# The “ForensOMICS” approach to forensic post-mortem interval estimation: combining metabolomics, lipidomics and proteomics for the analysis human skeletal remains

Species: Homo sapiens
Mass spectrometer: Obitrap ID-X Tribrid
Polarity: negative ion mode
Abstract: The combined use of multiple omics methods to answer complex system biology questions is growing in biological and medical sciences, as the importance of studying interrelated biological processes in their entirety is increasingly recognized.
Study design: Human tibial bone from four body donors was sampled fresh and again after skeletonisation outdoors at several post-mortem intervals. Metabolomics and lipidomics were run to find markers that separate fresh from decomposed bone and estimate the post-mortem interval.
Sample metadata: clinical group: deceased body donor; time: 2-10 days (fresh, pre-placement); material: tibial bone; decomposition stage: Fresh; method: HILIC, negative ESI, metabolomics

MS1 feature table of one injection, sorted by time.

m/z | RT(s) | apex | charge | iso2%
1052.722 | 537 | 3.4e4 | - | -
863.617 | 537 | 3.3e4 | 1 | -
953.724 | 538 | 1.5e5 | - | -
979.741 | 538 | 1.2e5 | 1 | -
751.606 | 538 | 1.1e5 | - | -
1061.632 | 538 | 1.1e5 | 1 | -
686.426 | 538 | 1.0e5 | - | -
915.630 | 538 | 1.0e5 | 1 | 41
972.659 | 538 | 8.2e4 | - | -
791.604 | 538 | 5.9e4 | - | -
1045.704 | 538 | 4.9e4 | - | -
864.817 | 538 | 4.9e4 | - | -
983.617 | 538 | 4.6e4 | 1 | -
747.611 | 538 | 4.3e4 | - | -
793.610 | 538 | 3.7e4 | - | -
903.689 | 538 | 1.5e5 | - | -
1055.616 | 538 | 1.4e5 | 1 | -
930.708 | 538 | 1.4e5 | - | -
797.605 | 538 | 8.6e4 | 1 | -
874.661 | 538 | 6.6e4 | - | -
1123.604 | 538 | 5.7e4 | - | -
930.614 | 538 | 5.1e4 | - | -
527.288 | 538 | 4.6e4 | - | -
902.675 | 538 | 3.7e4 | - | -
1191.590 | 538 | 3.2e4 | - | -
676.586 | 539 | 1.3e5 | 1 | -
761.569 | 539 | 5.5e4 | 1 | -
1058.758 | 539 | 5.1e4 | 1 | -
833.451 | 539 | 4.5e4 | - | -
1129.619 | 539 | 3.1e4 | - | -
973.662 | 539 | 3.2e4 | - | -
955.716 | 540 | 1.2e5 | - | -
833.611 | 540 | 1.2e5 | 1 | -
775.485 | 540 | 8.3e4 | - | -
907.681 | 540 | 6.6e4 | - | -
1166.774 | 540 | 5.3e4 | 1 | -
1097.700 | 540 | 4.7e4 | - | -
896.581 | 540 | 4.2e4 | - | -
1097.893 | 540 | 3.9e4 | - | -
1044.777 | 540 | 3.7e4 | - | -
790.403 | 540 | 3.4e4 | - | -
870.667 | 541 | 5.9e4 | - | -
957.600 | 541 | 3.8e4 | - | -
841.636 | 541 | 1.7e5 | 1 | -
771.632 | 541 | 1.6e5 | 1 | 21
996.718 | 541 | 1.5e5 | - | -
1029.601 | 541 | 8.6e4 | 1 | -
889.615 | 541 | 7.4e4 | 1 | -
1035.618 | 541 | 7.0e4 | 1 | -
914.696 | 541 | 5.7e4 | - | -
769.621 | 541 | 5.0e4 | 1 | -
820.665 | 541 | 3.5e4 | - | -
370.159 | 541 | 3.4e4 | - | -
845.606 | 541 | 3.4e4 | - | -
838.478 | 541 | 3.3e4 | - | -
883.685 | 542 | 1.3e5 | 1 | -
909.699 | 542 | 7.9e4 | - | -
511.174 | 542 | 5.1e4 | - | -
844.632 | 542 | 4.7e4 | - | -
928.616 | 542 | 3.6e4 | - | -
1090.779 | 542 | 3.5e4 | - | -
854.639 | 542 | 7.6e4 | - | -
1123.911 | 542 | 7.6e4 | 1 | 38
650.570 | 542 | 7.3e4 | - | -
945.640 | 542 | 3.8e4 | - | -
894.671 | 543 | 1.5e5 | - | -
827.616 | 543 | 1.0e5 | 1 | -
921.595 | 543 | 7.7e4 | 1 | -
908.685 | 543 | 5.7e4 | - | -
1097.588 | 543 | 4.8e4 | - | -
886.645 | 543 | 4.4e4 | - | -
583.213 | 543 | 4.2e4 | - | -
1195.949 | 543 | 4.1e4 | - | -
727.386 | 543 | 3.7e4 | - | -
927.612 | 543 | 6.1e4 | - | -
1051.762 | 544 | 3.8e4 | - | -
1005.762 | 545 | 8.4e4 | - | -
915.699 | 545 | 7.1e4 | 1 | -
962.734 | 545 | 5.2e4 | - | -
909.654 | 545 | 3.5e4 | - | -
1006.762 | 545 | 8.5e4 | - | -
1063.753 | 545 | 8.1e4 | - | -
1039.742 | 545 | 6.6e4 | - | -
841.564 | 545 | 5.8e4 | - | -
934.698 | 545 | 4.0e4 | - | -
1012.709 | 545 | 3.3e4 | - | -
639.518 | 546 | 1.1e5 | - | -
943.502 | 546 | 4.7e4 | - | -
960.100 | 546 | 4.2e4 | - | -
855.647 | 546 | 3.5e4 | - | -
1053.724 | 546 | 3.3e4 | - | -
897.697 | 546 | 1.2e5 | - | -
1081.707 | 547 | 1.0e5 | 1 | -
1087.721 | 547 | 1.0e5 | 1 | -
657.506 | 547 | 6.5e4 | - | -
1104.715 | 547 | 4.4e4 | - | -
720.568 | 547 | 3.3e4 | - | -
683.526 | 547 | 1.7e5 | 1 | -
1062.747 | 547 | 1.7e5 | - | -
1037.732 | 547 | 1.1e5 | 1 | -
